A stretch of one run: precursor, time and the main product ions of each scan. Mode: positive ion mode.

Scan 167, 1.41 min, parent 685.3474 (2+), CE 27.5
MZ	133.0863	147.9715	177.1125	685.3542	1331.7439	1332.7466
RA	14	7	4	31	100	18

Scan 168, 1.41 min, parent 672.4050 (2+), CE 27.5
MZ	95.0493	111.0444	113.0600	133.0863	155.0707	177.1126	195.1235	283.1760	1304.6990	1305.6948
RA	8	9	7	100	7	26	7	8	9	10

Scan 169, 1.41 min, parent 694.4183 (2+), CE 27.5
MZ	111.0444	131.0709	133.0863	137.0601	155.0708	177.1126	239.1495	327.2024	1348.7180	1349.7229
RA	10	6	100	6	7	27	7	6	9	13

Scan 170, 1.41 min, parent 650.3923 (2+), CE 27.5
MZ	95.0493	111.0445	113.0602	133.0863	155.0713	177.1127	199.0968	239.1494	1260.6532	1261.6681
RA	7	9	7	100	8	26	6	7	8	11

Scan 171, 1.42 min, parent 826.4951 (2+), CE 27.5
MZ	131.0706	133.0863	155.0701	177.1128	283.1763	327.2021	1611.9036	1612.8828	1613.8763	1614.8640
RA	9	100	7	30	7	7	11	54	73	11

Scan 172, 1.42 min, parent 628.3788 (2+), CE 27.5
MZ	87.0443	89.0600	91.9526	95.0494	133.0863	155.0706	177.1122	239.1491	1216.6190	1217.6237
RA	21	100	7	7	76	7	22	10	7	7

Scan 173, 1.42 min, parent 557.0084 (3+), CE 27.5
MZ	133.0859	168.7895	197.5210	272.2655	533.8531	583.9373	671.8885	848.9995	1053.2513	1443.1976
RA	66	58	54	73	78	76	80	85	89	100

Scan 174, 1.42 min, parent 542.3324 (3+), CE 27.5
MZ	133.0860	187.4169	262.1980	337.0632	339.7436	436.6330	542.3379	663.4709	700.8362	1023.7784
RA	36	32	34	100	44	46	64	49	53	50

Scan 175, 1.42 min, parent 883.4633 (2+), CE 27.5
MZ	191.9978	883.4718	1727.9806	1728.9745
RA	5	89	100	23

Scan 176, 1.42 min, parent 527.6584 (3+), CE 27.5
MZ	136.0481	173.9816	275.5331	291.0633	325.9383	381.0271	606.2452	733.2352	880.8414	962.6112
RA	21	23	32	55	27	100	40	35	38	41

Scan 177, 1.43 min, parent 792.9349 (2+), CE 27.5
MZ	133.0863	453.2122	497.2362	541.2622	585.2903	1259.6538	1303.6901	1347.7213	1391.7372	1435.7632
RA	100	33	36	51	43	45	59	59	58	39

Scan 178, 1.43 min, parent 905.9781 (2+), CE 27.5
MZ	133.0857	196.8901	197.0029	905.9866	1772.0034	1773.0084	1774.0001
RA	3	3	4	100	55	97	12

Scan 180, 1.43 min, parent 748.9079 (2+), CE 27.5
MZ	133.0862	177.1130	409.1845	497.2357	541.2636	1171.5989	1215.6357	1259.6676	1303.6871	1347.7207
RA	100	28	28	29	39	29	35	39	50	39

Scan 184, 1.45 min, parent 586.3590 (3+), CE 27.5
MZ	127.7327	132.9035	133.0858	142.6222	146.2915	177.1120	412.9655	565.4849
RA	24	21	100	23	28	31	37	35

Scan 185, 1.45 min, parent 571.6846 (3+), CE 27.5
MZ	133.0863	177.1143	214.5418	217.2995	317.3915	348.7485	419.9553	568.5604	883.4241	1247.4550
RA	100	64	58	65	66	86	84	82	90	100

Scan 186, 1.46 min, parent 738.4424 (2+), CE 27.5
MZ	111.0444	113.0600	131.0708	133.0863	155.0706	177.1127	239.1491	283.1754	1436.7808	1437.7739
RA	8	6	7	100	8	27	6	6	10	8

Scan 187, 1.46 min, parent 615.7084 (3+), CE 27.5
MZ	133.0858	177.1124	306.3148	368.5539	378.0634	394.4766	436.2803	704.9285	1034.8762	1766.4805
RA	100	41	30	28	28	29	29	30	41	42

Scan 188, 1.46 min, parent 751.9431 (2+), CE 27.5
MZ	111.0444	131.0711	133.0863	134.0903	177.1127	209.1176	1463.8219	1464.8254	1465.8278	1466.8107
RA	10	7	100	6	24	13	11	48	47	7

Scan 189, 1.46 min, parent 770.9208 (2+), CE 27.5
MZ	133.0863	409.1858	453.2094	497.2371	541.2605	1215.6259	1259.6672	1303.6902	1347.7117	1391.7217
RA	100	28	27	25	25	25	37	58	50	27

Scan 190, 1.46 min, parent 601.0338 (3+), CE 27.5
MZ	133.0858	445.9092	456.7071	810.2894	950.3052	989.7087	1066.3384	1255.5411	1336.9745	1573.9879
RA	100	30	32	31	34	30	34	42	34	41

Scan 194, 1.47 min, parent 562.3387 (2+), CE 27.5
MZ	85.3353	85.8883	87.0442	89.0600	91.9528	105.7106	113.1565	120.5768	133.0868	161.6460
RA	15	15	18	38	100	18	16	17	22	14

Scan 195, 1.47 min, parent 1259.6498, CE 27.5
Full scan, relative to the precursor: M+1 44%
MZ	91.9491	91.9552	139.9628	264.9856	478.0514	720.5714	721.4722	895.4843	1096.1639	1259.6663
RA	19	6	7	4	4	4	4	4	5	100

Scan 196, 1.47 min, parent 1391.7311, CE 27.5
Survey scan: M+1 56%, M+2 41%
MZ	772.3451	1045.0286	1391.7422
RA	4	5	100

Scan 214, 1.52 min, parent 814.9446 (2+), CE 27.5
MZ	133.0859	177.1130	187.2078	193.7832	206.2317	233.2963	453.2136	541.2651	799.2349	848.7349
RA	100	27	20	22	21	20	28	29	40	33

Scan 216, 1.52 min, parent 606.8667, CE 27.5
MZ	61.9080	70.0220	88.9980	89.0601	91.9467	91.9528	133.0865	138.1440	531.1960	571.1888
RA	13	13	15	52	31	100	20	18	18	31

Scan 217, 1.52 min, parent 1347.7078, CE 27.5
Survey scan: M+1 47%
MZ	165.1448	179.0743	304.9753	314.7224	421.8016	618.4297	795.8339	1037.5042	1189.9949	1347.7181
RA	16	18	19	16	19	17	17	16	18	100

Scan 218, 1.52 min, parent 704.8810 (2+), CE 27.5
MZ	133.0866	176.9690	230.8960	315.0797	337.0645	353.0373	412.9684	1054.2782	1171.6045	1215.6053
RA	74	26	27	100	24	36	71	26	47	28

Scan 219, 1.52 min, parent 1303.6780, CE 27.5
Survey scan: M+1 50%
MZ	91.9480	91.9533	210.8120	691.4924	709.1191	969.0372	1000.1360	1214.5878	1289.4242	1303.6951
RA	26	42	15	17	17	16	17	17	22	100

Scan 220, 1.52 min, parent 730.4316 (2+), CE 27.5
MZ	111.0444	113.0605	133.0864	134.0894	137.0606	155.0709	175.0970	177.1125	1420.7870	1421.7809
RA	7	9	100	7	11	9	6	23	8	8

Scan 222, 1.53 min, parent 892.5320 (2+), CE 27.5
MZ	133.0864	177.1118	199.8008	294.3445	650.5676	670.2800	935.5628	952.4067	1176.9202	1744.9719
RA	100	28	18	17	23	24	24	27	25	53

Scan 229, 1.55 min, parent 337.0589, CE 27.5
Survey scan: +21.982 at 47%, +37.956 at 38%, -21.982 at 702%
MZ	132.0032	138.0529	203.0777	204.0251	217.0571	221.0876	233.0521	247.0679	279.0571	337.0629
RA	5	5	10	26	4	5	4	8	14	100

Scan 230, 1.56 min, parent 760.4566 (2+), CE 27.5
MZ	111.0444	131.0707	133.0864	134.0898	155.0704	175.0978	177.1127	195.1239	199.0975	239.1504
RA	8	6	100	7	6	6	33	6	6	8

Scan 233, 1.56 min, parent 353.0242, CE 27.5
MZ	91.9508	165.9797	219.0522	225.1109	265.0493	295.0329	309.0381
RA	37	32	35	35	45	30	100

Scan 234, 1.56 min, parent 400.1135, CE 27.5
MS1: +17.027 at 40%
MZ	73.0110	125.0155	158.0454	179.0634	191.1073	207.0580	220.0894	224.0851	359.0462	382.1067
RA	45	62	43	79	100	94	41	46	41	41

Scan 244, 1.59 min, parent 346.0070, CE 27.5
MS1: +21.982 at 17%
MZ	91.9504	179.1435	253.0221	302.0313
RA	26	100	24	25

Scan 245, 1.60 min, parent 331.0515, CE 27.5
MZ	91.9527	217.0860	225.0551	243.0661	261.0771	269.0454	287.0555	305.0668	310.0695	331.0467
RA	30	13	46	65	23	32	100	37	17	36

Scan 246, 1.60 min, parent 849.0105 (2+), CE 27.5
MZ	133.0865	177.1127	190.4720	286.7710	308.0152	353.0623	663.2787	812.9488	1311.5004	1312.8894
RA	100	31	14	15	14	17	20	19	21	22

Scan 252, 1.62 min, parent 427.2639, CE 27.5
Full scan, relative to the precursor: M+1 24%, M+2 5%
MZ	427.1462	427.2681
RA	1	100

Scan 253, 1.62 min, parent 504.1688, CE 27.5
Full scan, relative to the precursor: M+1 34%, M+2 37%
MZ	125.0155	146.0605	175.0870	179.0629	203.1187	207.0574	238.1007	267.0806	298.1231	504.1723
RA	7	69	5	6	8	4	7	100	4	11

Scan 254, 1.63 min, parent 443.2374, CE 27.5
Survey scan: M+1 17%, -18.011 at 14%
MZ	85.0287	91.9538	153.9310	190.9042	223.2712	290.8004	388.8148	443.2414
RA	11	15	9	10	9	12	10	100

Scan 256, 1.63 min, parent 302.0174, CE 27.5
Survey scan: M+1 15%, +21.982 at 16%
MZ	70.0654	112.0997	158.0608	227.1186	270.1245
RA	3	15	7	100	84

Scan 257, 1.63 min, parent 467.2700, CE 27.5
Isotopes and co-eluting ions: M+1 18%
MZ	51.9188	90.0900	91.9492	91.9540	174.2133	175.8759	180.9917	366.7740	436.7054	467.2741
RA	4	2	3	3	2	2	2	2	2	100

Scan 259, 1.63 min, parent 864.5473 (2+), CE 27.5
MZ	133.0860	159.3124	177.1118	197.5532	208.0467	466.6125	684.2540	1059.2623	1141.5382	1305.7560
RA	100	29	37	28	32	36	46	57	44	45

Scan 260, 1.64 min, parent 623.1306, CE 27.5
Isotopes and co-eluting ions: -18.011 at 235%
MZ	89.0607	91.9525	133.0866	212.9335	287.0583	305.0687	331.0461	530.1196	586.3253	623.1353
RA	12	40	14	14	19	15	100	12	13	61

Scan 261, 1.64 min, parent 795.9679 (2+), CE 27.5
MZ	112.4956	122.6491	133.0859	192.9464	245.3487	414.1144	535.8833	1328.1439	1418.9694	1455.5173
RA	21	20	100	26	31	37	38	47	49	46

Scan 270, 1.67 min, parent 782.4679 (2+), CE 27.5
MZ	133.0865	177.1125	221.1401	375.3279	459.8615	485.7340	500.7838	527.2449	547.3235	1019.6877
RA	100	33	12	14	13	14	12	15	14	18

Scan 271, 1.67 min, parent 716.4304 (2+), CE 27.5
MZ	111.0449	131.0707	133.0865	141.5921	175.0993	177.1131	664.8626	743.7813	869.5456	1386.9823
RA	13	14	100	13	13	21	14	12	13	14

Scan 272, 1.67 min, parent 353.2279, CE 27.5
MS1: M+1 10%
MZ	91.9536	309.0385	353.2309
RA	1	1	100

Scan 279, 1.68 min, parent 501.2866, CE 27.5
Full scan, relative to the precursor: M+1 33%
MZ	91.9501	122.0719	139.0985	219.1753	265.1121	283.1219	291.7217	381.0297	489.6828	501.2912
RA	10	12	8	80	11	39	10	9	9	100

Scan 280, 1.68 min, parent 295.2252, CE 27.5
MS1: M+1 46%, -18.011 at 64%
MZ	71.0860	81.0703	95.0861	99.0810	109.1020	145.0063	151.1130	165.1287	277.2172	295.2280
RA	15	12	12	21	11	17	10	12	61	100

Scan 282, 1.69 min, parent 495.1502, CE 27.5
MZ	91.9504	148.1531	165.9849	175.1873	426.1041	445.2614	446.4983	495.1532
RA	19	8	7	7	8	8	8	100

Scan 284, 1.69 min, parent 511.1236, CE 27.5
MZ	53.9530	53.9661	59.9089	73.0780	85.0837	91.9503	104.0976	198.8892	452.5003	511.1249
RA	32	33	31	37	42	100	37	40	45	93

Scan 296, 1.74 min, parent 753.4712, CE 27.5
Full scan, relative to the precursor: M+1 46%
MZ	89.0600	91.9519	102.0284	133.0864	177.1251	693.9803	753.4753
RA	23	30	9	16	10	10	100

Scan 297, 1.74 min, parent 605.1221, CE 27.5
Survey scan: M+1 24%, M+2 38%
MZ	52.8185	66.7069	73.2516	74.4843	91.9501	97.8108	120.5014	211.3784	442.6293	605.1285
RA	42	41	40	46	73	43	48	48	57	100

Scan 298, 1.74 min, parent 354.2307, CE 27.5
MZ	54.4130	63.1478	66.5656	91.9517	354.2344
RA	2	2	2	8	100

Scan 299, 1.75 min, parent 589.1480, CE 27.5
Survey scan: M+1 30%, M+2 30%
MZ	61.9745	89.0600	91.9499	166.8423	338.9233	394.7282	395.8118	407.2085	589.1545
RA	7	10	21	7	7	7	8	8	100

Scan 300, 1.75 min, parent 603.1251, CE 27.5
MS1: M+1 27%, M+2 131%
MZ	53.0583	91.9529	148.9569	175.0538	194.9968	215.1639	292.7398	422.9707	590.9999	603.1258
RA	23	100	31	36	33	35	35	33	34	68

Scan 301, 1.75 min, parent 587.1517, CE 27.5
MZ	57.0342	67.9801	91.9488	91.9539	123.8981	310.0785	328.0630	587.1583
RA	8	8	11	12	9	11	12	100

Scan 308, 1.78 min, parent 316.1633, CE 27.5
MZ	91.9540	169.1552	182.0432	183.0467	241.1344	258.0778	284.1398	311.3180	313.0431	316.1658
RA	15	7	10	12	92	10	89	6	6	100

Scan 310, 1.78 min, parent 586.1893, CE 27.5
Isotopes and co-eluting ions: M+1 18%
MZ	66.0126	90.0968	91.9531	101.8803	104.1072	136.9933	184.0733	221.1109
RA	29	31	100	30	57	32	66	47

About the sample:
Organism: Mus musculus
Mass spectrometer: Thermo Q Exactive Orbitrap
This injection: treatment: dimethyl fumarate; material: blood plasma; medium: control diet; sample source: Plasma
Title: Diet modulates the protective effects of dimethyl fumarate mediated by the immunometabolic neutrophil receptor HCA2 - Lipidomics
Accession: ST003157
